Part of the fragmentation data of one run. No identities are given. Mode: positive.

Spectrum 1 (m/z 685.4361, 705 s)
#mz	rel. int.
685.436	100.0
683.439	0.8

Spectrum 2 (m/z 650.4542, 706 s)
#mz	rel. int.
496.332	100.0
554.373	97.7
467.309	90.3
525.353	87.6
583.390	82.4
380.246	66.4
438.281	66.2
647.425	65.9
409.271	56.2
612.406	49.6
409.772	38.3
351.228	38.1
438.795	32.0
331.214	31.8
447.302	31.8
496.837	31.0
621.419	30.4
563.370	29.1
389.244	28.6
648.433	27.8
313.201	24.7
174.073	24.4

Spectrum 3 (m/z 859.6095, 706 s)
#mz	rel. int.
438.291	100.0
496.330	99.3
554.370	95.0
525.349	94.2
467.307	77.9
409.266	72.5
583.392	69.5
467.808	66.6
438.790	63.0
641.433	60.4
525.851	56.2
554.874	50.7
795.544	50.3
737.505	48.2
583.892	48.0
380.246	42.3
699.473	42.0
389.251	41.4
496.834	41.2
409.766	39.2
447.295	38.7
175.134	38.6

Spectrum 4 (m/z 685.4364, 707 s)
#mz	rel. int.
685.436	100.0

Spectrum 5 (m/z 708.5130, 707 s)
#mz	rel. int.
607.392	100.0
551.329	97.5
663.455	93.9
495.267	70.5
608.395	43.8
664.458	43.6
552.330	36.5
496.270	24.8
439.203	10.8
609.400	10.6
665.461	9.5
553.338	7.1
497.270	4.1
440.201	3.2

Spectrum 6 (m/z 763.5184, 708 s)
#mz	rel. int.
101.071	100.0
502.408	8.0
500.386	6.1
719.467	4.5
498.385	4.4
102.072	3.6
164.009	3.5
761.598	3.5
236.149	3.2
674.540	3.2

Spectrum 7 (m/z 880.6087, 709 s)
#mz	rel. int.
880.611	100.0
861.266	23.2
860.932	19.0
861.931	11.0
861.596	8.2
467.305	6.9
525.351	6.4
496.328	4.8
409.263	4.3
612.414	3.4
795.542	3.3
525.846	3.3
583.889	3.2
862.259	3.1
554.375	3.1
380.245	3.1
438.286	3.0
447.294	2.9
641.438	2.6
670.451	2.5
583.407	2.4
641.934	2.3

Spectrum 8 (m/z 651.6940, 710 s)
#mz	rel. int.
651.694	100.0
438.289	4.8
409.271	4.1
467.309	4.1
554.371	3.3
467.810	3.2
525.353	3.1
496.326	2.9
583.399	2.7
641.941	2.7
649.443	2.7
621.416	2.5
612.408	2.3
380.251	2.2
438.791	2.1
117.091	1.9
389.251	1.8
458.303	1.8
649.373	1.3
583.901	1.3
525.853	1.3
584.406	1.3

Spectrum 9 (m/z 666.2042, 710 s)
#mz	rel. int.
666.205	100.0
495.271	26.6
551.331	18.0
438.294	12.9
607.381	11.8
496.273	10.3
651.947	8.7
496.325	7.2
651.443	6.7
439.208	6.4
651.703	6.4
496.821	6.1
664.464	6.1
467.310	5.8
663.465	5.8
440.209	5.6

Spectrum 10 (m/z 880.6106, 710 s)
#mz	rel. int.
880.609	100.0
861.264	20.6
860.921	16.8
861.602	12.3
861.935	7.0
409.270	5.9
438.287	5.7
554.369	5.5
641.436	4.8
525.350	4.8
467.308	4.3
583.391	4.2
351.228	3.7
525.858	3.4
409.769	3.1
380.250	2.8
117.090	2.7
583.896	2.7
247.833	2.6
862.585	2.4
699.478	2.4
175.133	2.4

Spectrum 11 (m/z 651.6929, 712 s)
#mz	rel. int.
651.694	100.0
409.267	5.0
467.312	4.7
438.294	3.8
612.416	2.7
583.390	2.5
467.814	2.4
641.434	2.3
525.345	2.3
612.911	2.2
380.252	2.2
649.462	2.2
496.828	2.1
409.767	2.0
496.326	2.0
447.296	1.8
351.223	1.8
389.253	1.6
371.239	1.6
497.328	1.5
438.796	1.5
435.290	1.4

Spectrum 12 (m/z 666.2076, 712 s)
#mz	rel. int.
666.205	100.0
651.691	7.8
583.374	7.7
495.267	7.5
651.947	6.5
496.839	6.3
525.363	4.8
551.326	4.3
496.334	4.1
439.218	4.1
612.404	4.1
389.245	4.0
467.807	4.0
487.331	4.0
607.396	3.9
438.292	3.9

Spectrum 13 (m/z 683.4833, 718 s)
#mz	rel. int.
615.496	100.0
616.499	56.1
617.506	9.3
666.215	6.4
666.457	5.0
666.708	3.7
663.453	3.2

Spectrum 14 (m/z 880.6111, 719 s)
#mz	rel. int.
880.608	100.0
861.593	6.3
861.260	5.5
525.351	5.0
496.328	4.7
438.289	4.6
467.310	4.0
380.245	3.6
612.411	3.5
409.269	3.5
525.853	3.4
554.371	2.9
186.126	2.9
583.394	2.9
438.788	2.8
117.090	2.6
860.927	2.4
467.807	2.3
861.922	2.3
641.434	2.2
496.833	2.1
554.872	2.1

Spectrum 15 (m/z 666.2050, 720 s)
#mz	rel. int.
666.203	100.0
496.332	5.8
467.305	4.6
583.892	3.8
409.262	3.6
554.372	3.4
651.434	3.4
554.878	3.4
438.285	3.3
583.400	3.1
496.833	2.8
447.292	2.7
351.226	2.7
505.333	2.7
651.688	2.6
429.279	2.5
612.922	2.5
389.250	2.2
380.252	2.2
525.351	2.0

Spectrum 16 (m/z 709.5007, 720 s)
#mz	rel. int.
641.510	100.0
642.512	41.7
705.798	24.5
706.132	22.2
706.466	20.8
706.803	12.5
607.392	12.2
495.266	10.8
663.451	8.2
551.331	7.6
608.390	5.8
643.514	5.8
474.386	5.1
90.977	3.6
707.147	3.6
496.280	3.3
664.452	3.2

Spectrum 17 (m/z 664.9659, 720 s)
#mz	rel. int.
496.326	100.0
380.244	68.0
525.347	63.7
661.527	54.6
496.832	51.4
467.812	50.7
554.367	50.7
351.221	49.3
438.289	45.1
662.547	44.7
525.845	43.3
467.309	41.9
583.392	41.2
409.771	39.1
377.245	35.9
641.946	35.6
641.428	32.0
313.199	31.3
663.444	30.3
612.401	28.2

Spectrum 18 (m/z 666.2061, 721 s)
#mz	rel. int.
666.205	100.0
467.311	8.4
525.346	6.1
438.287	4.3
525.847	3.8
621.420	3.8
496.836	3.2
467.810	3.1
496.339	3.1
612.413	3.0
495.266	2.9
554.378	2.9
583.890	2.8
583.393	2.6
380.244	2.5
438.790	2.5
651.943	2.4
641.432	2.3
175.135	2.3
526.343	2.1
663.548	1.9
313.199	1.9

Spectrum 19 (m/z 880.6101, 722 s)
#mz	rel. int.
880.609	100.0
467.308	5.0
861.263	5.0
496.331	4.9
438.290	3.9
525.349	3.7
860.927	3.7
554.373	3.4
380.248	3.2
583.390	3.0
525.860	2.9
554.875	2.9
409.264	2.7
117.091	2.6
670.453	2.4
699.479	2.4
641.430	2.4
861.590	2.3
795.547	2.2
496.832	2.2
641.504	2.0
641.931	2.0

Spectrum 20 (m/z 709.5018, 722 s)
#mz	rel. int.
641.515	100.0
706.132	70.8
705.794	49.6
642.513	43.8
706.467	43.2
706.796	27.1
663.453	21.2
607.392	18.5
551.329	14.9
495.267	12.1
643.513	11.4
690.795	10.6
608.400	9.9
707.466	9.2
552.332	6.9
664.457	6.2
642.455	5.8
496.257	4.9

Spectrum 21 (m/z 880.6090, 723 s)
#mz	rel. int.
880.607	100.0
496.328	3.6
525.350	3.4
438.287	3.3
583.389	3.3
467.308	3.3
861.265	3.2
496.833	2.8
554.374	2.8
409.265	2.8
612.921	2.6
860.930	2.3
861.587	2.3
380.247	2.3
525.851	2.2
612.416	2.2
861.934	2.1
409.775	2.0
447.293	2.0
670.454	1.9
438.786	1.7
670.959	1.6

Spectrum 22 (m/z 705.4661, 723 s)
#mz	rel. int.
705.465	100.0
641.513	11.5
551.327	10.1
607.391	7.5
690.125	7.0
495.271	6.9
664.448	6.5
663.461	6.2
690.466	5.9
533.328	5.8
690.803	4.6
608.397	4.5
496.272	4.3
591.364	3.8

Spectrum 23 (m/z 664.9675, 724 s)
#mz	rel. int.
661.538	100.0
662.542	96.2
409.270	27.1
496.330	27.0
583.396	26.3
461.363	24.5
438.286	23.5
380.251	23.4
439.378	23.4
525.357	22.9
554.381	22.6
612.421	22.6
467.806	22.1
467.305	20.6
495.271	20.2
583.891	19.7
435.286	19.2
505.335	18.4
641.953	17.6
439.296	17.1
663.464	16.0
554.873	15.0

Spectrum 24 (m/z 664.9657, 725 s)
#mz	rel. int.
661.540	100.0
662.543	66.1
438.287	39.1
554.369	31.5
380.245	29.8
525.355	29.0
438.788	28.2
496.330	25.8
467.306	25.4
439.382	24.2
467.809	22.5
440.381	22.3
583.897	18.9
612.907	18.4
496.832	17.6
351.224	17.5
380.747	16.6
461.360	14.0
651.444	13.0
183.182	12.8
525.860	12.8
396.937	11.3

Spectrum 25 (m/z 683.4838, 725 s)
#mz	rel. int.
615.495	100.0
616.497	51.2
666.200	12.0
617.504	9.1
666.704	6.8
616.426	6.1

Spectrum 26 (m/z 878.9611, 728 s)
#mz	rel. int.
525.352	100.0
496.332	98.6
467.309	79.8
409.266	69.9
612.417	68.8
438.289	66.1
554.372	53.7
583.385	45.6
496.831	39.5
612.917	39.1
641.437	37.6
554.875	34.9
853.578	34.6
438.791	34.0
737.500	33.6
467.812	32.3
583.891	31.5
380.246	28.9
795.545	28.6
670.955	28.2
525.846	27.9
670.453	27.1

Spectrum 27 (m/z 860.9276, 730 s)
#mz	rel. int.
860.929	100.0
467.310	6.8
583.903	6.7
612.408	6.4
496.328	6.3
467.807	5.3
322.208	5.0
438.792	5.0
409.266	4.6
525.343	4.3
157.121	4.2
554.876	4.2
447.289	3.9
699.472	3.9
438.287	3.8
380.238	3.7
795.538	3.6
612.912	3.4
496.823	3.3
737.491	3.2
409.768	3.0
554.370	3.0

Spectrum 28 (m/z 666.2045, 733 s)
#mz	rel. int.
666.204	100.0
467.306	3.6
525.349	3.3
409.267	3.2
380.246	3.2
496.330	3.0
554.365	2.9
612.414	2.8
583.891	2.5
438.289	2.3
496.835	2.1
447.294	1.8
409.771	1.7
525.858	1.7
583.389	1.6
438.790	1.5
117.091	1.5
621.410	1.4
311.292	1.3
612.911	1.2
351.224	1.1
437.287	1.1

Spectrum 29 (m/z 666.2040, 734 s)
#mz	rel. int.
666.204	100.0
467.310	3.4
525.351	3.1
496.328	3.0
380.247	2.8
409.270	2.6
438.289	2.5
583.393	2.3
554.377	2.2
496.833	2.2
447.293	2.1
612.415	2.0
467.815	1.7
415.938	1.7
621.414	1.5
351.226	1.4
351.726	1.3
612.912	1.3
458.303	1.2
409.768	1.1
641.927	1.1
438.786	1.1

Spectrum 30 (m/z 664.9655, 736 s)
#mz	rel. int.
496.331	100.0
525.352	95.0
438.287	90.2
409.261	87.1
583.393	78.9
467.312	67.1
641.938	62.1
612.411	61.5
554.369	58.3
505.333	51.9
583.894	51.0
389.250	46.7
525.851	46.5
409.764	42.8
351.220	40.4
554.878	37.9
612.917	37.9
438.789	34.9
555.382	34.5
380.245	34.0
496.826	32.0
395.927	30.6

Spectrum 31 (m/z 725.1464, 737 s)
#mz	rel. int.
725.146	100.0
685.434	48.5
686.443	19.5
709.473	7.7
709.805	5.8

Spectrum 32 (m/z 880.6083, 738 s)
#mz	rel. int.
880.608	100.0
525.349	4.5
583.392	4.4
438.288	4.2
612.415	3.7
496.329	3.6
409.266	3.6
554.371	3.5
554.874	2.7
467.307	2.4
641.438	2.3
467.808	2.1
496.835	2.0
612.909	2.0
795.545	1.9
853.581	1.8
438.790	1.7
670.453	1.7
525.852	1.7
583.890	1.6
641.937	1.6
186.123	1.5

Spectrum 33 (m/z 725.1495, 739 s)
#mz	rel. int.
725.143	100.0
685.437	38.5
709.473	11.7
686.434	9.2
452.287	6.6
687.455	5.4
706.139	4.6
709.813	4.6
710.141	4.6
423.273	4.1

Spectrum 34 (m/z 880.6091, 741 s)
#mz	rel. int.
880.610	100.0
525.352	4.5
496.329	3.9
409.268	3.3
554.374	3.1
438.291	2.7
467.310	2.7
525.851	2.6
612.413	2.5
583.397	2.5
641.434	2.3
467.809	2.2
496.832	2.1
380.247	2.0
554.878	1.9
157.121	1.7
612.914	1.7
438.788	1.6
186.125	1.6
795.545	1.4
447.297	1.4
583.893	1.3

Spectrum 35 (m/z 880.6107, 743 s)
#mz	rel. int.
880.609	100.0
496.329	3.9
525.354	3.4
467.306	3.2
583.397	3.0
409.267	2.8
438.288	2.6
612.414	2.5
554.370	2.4
641.436	2.4
583.895	2.2
380.245	2.0
554.873	2.0
438.789	1.9
612.918	1.7
467.812	1.7
525.856	1.6
496.830	1.6
670.458	1.5
641.937	1.5
117.091	1.4
175.130	1.4

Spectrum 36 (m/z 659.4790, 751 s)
#mz	rel. int.
591.497	100.0
592.500	45.9
409.268	20.7
438.291	19.6
467.311	18.6
612.419	18.3
525.351	16.3
554.374	15.0
447.291	12.5
380.747	11.8
435.286	11.8
525.851	11.2
496.833	10.6
496.333	10.3
380.244	10.0
593.498	9.7
389.256	9.2
438.789	8.8
583.396	8.6
493.663	8.1
493.327	7.1
487.322	7.0

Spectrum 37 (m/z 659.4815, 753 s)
#mz	rel. int.
591.499	100.0
592.496	33.7
467.310	19.2
409.266	16.7
554.367	14.7
415.940	14.4
380.244	14.0
438.285	11.9
496.330	11.7
447.294	11.5
525.354	11.3
389.250	11.0
409.771	10.9
487.323	8.8
435.291	8.7
525.850	8.7
90.977	7.6
593.510	7.0
583.403	7.0
175.136	6.8
612.414	6.6
612.912	6.6

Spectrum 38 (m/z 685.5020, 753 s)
#mz	rel. int.
617.512	100.0
618.517	48.4
666.205	22.4
666.711	9.5
666.458	8.5
619.514	4.9
665.960	4.2
683.446	4.1
666.955	3.8

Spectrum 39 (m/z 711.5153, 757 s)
#mz	rel. int.
643.528	100.0
644.531	49.7
645.532	12.1
327.226	3.0
90.976	3.0

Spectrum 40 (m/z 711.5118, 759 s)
#mz	rel. int.
643.527	100.0
644.531	48.3
645.532	12.9
646.534	3.4
90.977	3.2

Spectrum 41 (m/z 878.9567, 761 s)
#mz	rel. int.
554.371	100.0
525.348	98.1
496.328	95.5
409.266	81.6
467.313	80.5
438.789	75.2
641.435	75.1
583.391	66.7
467.815	61.3
438.290	59.1
612.411	57.4
380.243	56.4
670.456	43.8
525.856	43.4
186.125	41.3
583.896	40.7
496.831	38.9
612.917	37.8
641.931	37.8
853.578	37.6
554.876	37.1
447.292	36.8

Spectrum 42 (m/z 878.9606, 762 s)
#mz	rel. int.
525.350	100.0
438.287	99.4
554.370	98.2
409.266	95.5
496.330	92.1
467.307	91.8
612.411	82.9
583.390	79.2
525.852	59.7
641.431	59.6
380.245	58.6
554.871	57.9
670.452	57.1
612.917	52.4
641.934	46.9
467.814	46.1
583.896	44.3
496.830	38.8
389.249	36.9
737.498	36.4
853.593	33.8
505.332	32.7

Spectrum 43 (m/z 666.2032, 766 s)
#mz	rel. int.
666.203	100.0
438.289	3.5
554.370	2.9
467.307	2.8
496.329	2.5
525.350	2.3
583.396	2.1
583.893	2.1
409.266	2.0
612.414	1.9
380.246	1.6
496.834	1.6
641.434	1.5
351.222	1.4
409.770	1.4
525.848	1.3
371.245	1.3
554.875	1.2
447.294	1.1
467.811	1.0
389.244	1.0
380.755	0.9

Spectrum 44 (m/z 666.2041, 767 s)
#mz	rel. int.
666.203	100.0
496.331	3.7
467.306	3.1
380.245	2.7
438.286	2.2
554.367	2.2
409.262	1.8
583.394	1.8
496.837	1.6
525.852	1.5
554.869	1.4
525.355	1.4
612.411	1.2
447.289	1.2
117.091	1.2
641.442	1.2
621.415	1.1
175.135	1.1
380.749	1.0
526.358	1.0
583.897	0.9
371.242	0.9

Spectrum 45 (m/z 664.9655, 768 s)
#mz	rel. int.
496.335	100.0
467.310	99.3
438.289	92.3
583.393	88.8
409.264	83.1
554.370	74.3
612.411	61.1
612.913	57.6
554.873	55.9
525.357	55.1
641.435	52.1
641.931	44.6
380.243	42.9
473.986	40.2
584.400	38.2
525.857	35.9
175.132	35.4
438.793	31.9
467.810	31.2
622.427	31.2
497.340	30.7
555.375	28.7

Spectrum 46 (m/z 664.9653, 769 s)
#mz	rel. int.
525.354	100.0
554.374	71.5
467.308	70.0
612.411	64.9
583.895	64.0
380.245	62.0
438.290	62.0
554.876	55.6
409.267	55.0
447.293	54.5
583.396	54.5
641.937	51.9
641.438	51.7
496.826	49.9
467.809	43.7
496.333	40.8
389.254	32.9
313.198	32.0
525.849	28.9
351.226	27.1
532.031	25.6
409.768	25.4

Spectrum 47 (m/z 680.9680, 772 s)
#mz	rel. int.
680.966	100.0
666.200	34.6
665.950	30.9
666.458	21.4
666.710	14.4
679.456	8.3
666.404	7.5
641.440	7.1
554.874	6.6
670.455	5.9

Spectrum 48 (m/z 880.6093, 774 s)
#mz	rel. int.
880.609	100.0
438.285	3.2
554.370	3.1
467.811	2.7
467.308	2.6
496.334	2.4
496.830	2.1
583.394	2.1
525.350	2.1
409.265	2.1
612.417	2.0
641.441	2.0
438.793	1.6
380.247	1.6
525.854	1.5
554.867	1.5
389.248	1.1
641.931	1.1
795.538	1.0
186.123	1.0
447.296	1.0
796.557	0.9

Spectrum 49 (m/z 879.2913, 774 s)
#mz	rel. int.
467.305	100.0
554.375	95.0
496.333	90.8
583.390	89.3
525.349	80.5
409.266	76.1
438.286	74.6
496.832	70.8
525.850	70.8
554.879	64.4
612.407	57.0
853.587	51.8
641.935	50.5
583.895	49.9
380.243	48.0
641.430	46.8
505.336	46.1
795.550	45.5
186.124	43.4
351.222	41.9
670.456	39.8
438.790	39.6

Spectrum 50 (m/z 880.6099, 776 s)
#mz	rel. int.
880.609	100.0
525.348	3.5
496.325	3.4
409.267	3.0
554.371	2.5
467.312	2.3
525.853	2.2
583.394	2.1
438.788	2.1
496.832	1.9
438.291	1.8
641.427	1.8
554.869	1.8
612.411	1.6
679.459	1.5
795.547	1.5
612.920	1.5
467.811	1.3
583.882	1.3
853.590	1.3
699.975	1.3
670.458	1.2

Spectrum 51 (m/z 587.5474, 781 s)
#mz	rel. int.
587.548	100.0
587.385	1.7

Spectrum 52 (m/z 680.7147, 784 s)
#mz	rel. int.
680.714	100.0
666.207	8.5
666.460	7.8
525.347	4.5
496.331	4.3
409.266	3.8
665.966	3.8
583.394	3.1
677.490	3.1
677.421	3.0
554.371	2.9
380.246	2.8
666.700	2.7
467.295	2.5
496.831	2.5
380.755	2.2
438.278	2.2
666.973	2.1

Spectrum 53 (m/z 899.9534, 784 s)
#mz	rel. int.
899.956	100.0
880.620	14.2
880.267	11.7
880.942	7.4
554.375	5.2
612.913	4.6
881.291	4.4
438.284	4.0
554.870	3.9
670.945	3.8
525.846	3.6
409.269	3.3
525.362	2.8
583.397	2.8
641.953	2.7
496.328	2.6
612.417	2.4

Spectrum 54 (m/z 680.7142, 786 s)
#mz	rel. int.
680.714	100.0
666.206	9.6
665.956	7.8
666.458	7.0
496.326	6.1
666.704	4.4
435.281	3.4
409.769	3.1
554.376	3.0
583.398	2.6
158.965	2.4
494.013	2.4
415.934	2.3
380.253	2.3
389.247	2.3
409.265	2.2

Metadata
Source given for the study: food metagenome
MS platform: maXis
Preparation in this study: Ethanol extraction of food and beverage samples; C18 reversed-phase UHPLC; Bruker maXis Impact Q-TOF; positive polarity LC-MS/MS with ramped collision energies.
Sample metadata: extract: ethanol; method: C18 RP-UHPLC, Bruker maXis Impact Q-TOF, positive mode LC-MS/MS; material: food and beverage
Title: Global Foodomics dataset 3500
Keywords: food
